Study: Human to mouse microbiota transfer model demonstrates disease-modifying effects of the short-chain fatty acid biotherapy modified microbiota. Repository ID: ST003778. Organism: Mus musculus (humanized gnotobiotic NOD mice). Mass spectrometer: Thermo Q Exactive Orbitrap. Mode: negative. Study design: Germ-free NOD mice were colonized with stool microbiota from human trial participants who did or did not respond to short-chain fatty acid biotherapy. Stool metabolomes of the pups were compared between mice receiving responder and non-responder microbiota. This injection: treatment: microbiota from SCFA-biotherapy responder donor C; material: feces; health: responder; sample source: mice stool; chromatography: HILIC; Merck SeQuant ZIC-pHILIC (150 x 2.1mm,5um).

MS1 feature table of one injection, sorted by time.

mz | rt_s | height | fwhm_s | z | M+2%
243.1239 | 347 | 1.3e6 | 53 | - | -
305.6262 | 347 | 4.2e5 | 40 | - | -
597.1448 | 347 | 3.8e5 | 68 | - | -
138.0196 | 348 | 2.3e5 | 5 | - | -
249.0417 | 348 | 2.1e5 | 9 | - | -
637.3084 | 348 | 2.3e5 | 10 | - | -
237.0879 | 348 | 2.3e5 | 6 | - | -
323.1404 | 349 | 2.6e5 | 24 | - | -
491.2625 | 350 | 2.8e5 | 21 | - | -
365.1963 | 350 | 2.4e5 | 19 | - | -
298.1309 | 350 | 2.4e5 | 12 | - | -
344.2162 | 351 | 3.9e5 | 9 | - | -
302.1480 | 351 | 2.8e5 | 21 | - | -
229.1081 | 351 | 2.5e5 | 17 | - | -
129.0920 | 351 | 2.4e5 | 9 | - | -
393.1897 | 351 | 2.3e5 | 11 | - | -
377.1967 | 352 | 1.4e6 | 15 | - | -
203.1287 | 352 | 6.7e5 | 8 | - | -
295.6089 | 352 | 6.1e5 | 18 | - | -
206.0817 | 352 | 2.3e5 | 6 | - | -
425.2895 | 352 | 2.2e5 | 5 | - | -
427.2331 | 353 | 3.1e5 | 37 | - | -
278.0668 | 353 | 3.1e5 | 25 | - | -
291.0868 | 353 | 2.8e5 | 17 | - | -
237.1131 | 353 | 2.1e5 | 11 | - | -
151.0763 | 354 | 3.3e5 | 37 | - | -
116.0715 | 354 | 3.2e5 | 94 | - | -
319.1313 | 354 | 3.1e5 | 32 | - | -
108.0453 | 354 | 2.8e5 | 9 | - | -
428.0853 | 354 | 2.6e5 | 14 | - | -
291.1009 | 354 | 2.4e5 | 21 | - | -
392.1352 | 354 | 2.4e5 | 6 | - | -
290.0681 | 354 | 2.3e5 | 21 | - | -
421.2590 | 354 | 2.3e5 | 15 | - | -
363.1087 | 354 | 2.1e5 | 6 | - | -
115.0763 | 355 | 1.5e6 | 6 | - | -
259.1186 | 355 | 2.7e5 | 28 | - | -
300.1924 | 355 | 2.4e5 | 5 | - | -
259.1562 | 355 | 2.3e5 | 7 | - | -
129.0556 | 356 | 1.4e6 | 11 | - | -
315.0983 | 356 | 8.7e5 | 13 | 1 | -
195.0297 | 356 | 6.7e5 | 25 | - | -
299.0561 | 356 | 6.6e5 | 24 | - | -
216.0334 | 356 | 4.4e5 | 9 | - | -
223.1086 | 356 | 4.1e5 | 84 | - | -
297.0612 | 356 | 4.0e5 | 17 | - | -
285.1124 | 356 | 3.8e5 | 27 | - | -
338.0885 | 356 | 3.5e5 | 49 | - | -
305.1063 | 356 | 2.9e5 | 28 | - | -
315.0517 | 356 | 2.8e5 | 9 | - | -
183.0298 | 356 | 2.6e5 | 28 | - | -
501.3574 | 356 | 2.6e5 | 10 | - | -
326.1243 | 356 | 2.5e5 | 30 | - | -
333.1910 | 356 | 2.4e5 | 26 | - | -
301.0728 | 356 | 2.3e5 | 19 | - | -
208.0978 | 356 | 2.3e5 | 26 | - | -
253.0717 | 357 | 1.8e6 | 77 | - | -
289.1110 | 357 | 1.7e6 | 9 | - | -
299.1276 | 357 | 5.3e5 | 33 | - | -
381.1912 | 357 | 5.1e5 | 13 | - | -
138.0559 | 357 | 5.1e5 | 15 | - | -
355.1027 | 357 | 4.1e5 | 22 | - | -
261.0766 | 357 | 3.1e5 | 45 | - | -
167.0200 | 357 | 3.1e5 | 9 | - | -
150.0559 | 357 | 2.9e5 | 57 | - | -
178.0508 | 357 | 2.6e5 | 26 | - | -
314.0676 | 357 | 2.4e5 | 25 | - | -
373.1616 | 357 | 2.3e5 | 11 | - | -
265.1195 | 357 | 2.2e5 | 22 | - | -
222.0405 | 357 | 2.2e5 | 7 | - | -
449.1085 | 357 | 2.1e5 | 10 | - | -
209.0818 | 358 | 1.1e6 | 15 | - | -
174.9859 | 358 | 3.6e5 | 14 | - | -
365.0863 | 358 | 3.3e5 | 31 | - | -
163.0400 | 358 | 3.1e5 | 12 | - | -
364.1034 | 358 | 3.1e5 | 14 | - | -
307.0848 | 358 | 3.1e5 | 19 | - | -
271.1083 | 358 | 2.8e5 | 9 | - | -
237.0596 | 358 | 2.5e5 | 15 | - | -
281.1022 | 358 | 2.4e5 | 12 | - | -
320.0775 | 358 | 2.2e5 | 25 | - | -
267.0508 | 358 | 1.1e6 | 62 | - | -
280.0818 | 358 | 5.2e5 | 32 | - | -
106.0409 | 358 | 5.1e5 | 6 | - | -
308.0761 | 358 | 4.6e5 | 29 | - | -
231.0512 | 358 | 4.0e5 | 25 | - | -
213.0404 | 358 | 3.8e5 | 56 | - | -
168.0665 | 358 | 3.3e5 | 15 | - | -
315.0714 | 358 | 2.9e5 | 29 | - | -
211.0975 | 358 | 2.5e5 | 27 | - | -
272.1134 | 358 | 2.2e5 | 19 | - | -
295.0820 | 359 | 1.5e6 | 75 | - | -
307.0716 | 359 | 1.1e6 | 20 | - | -
208.0613 | 359 | 9.2e5 | 14 | - | -
301.0564 | 359 | 7.6e5 | 14 | - | -
213.9637 | 359 | 5.8e5 | 19 | - | -
183.0660 | 359 | 5.3e5 | 14 | - | -
150.0195 | 359 | 5.1e5 | 7 | - | -
193.0504 | 359 | 4.8e5 | 29 | - | -
287.1280 | 359 | 4.6e5 | 22 | - | -
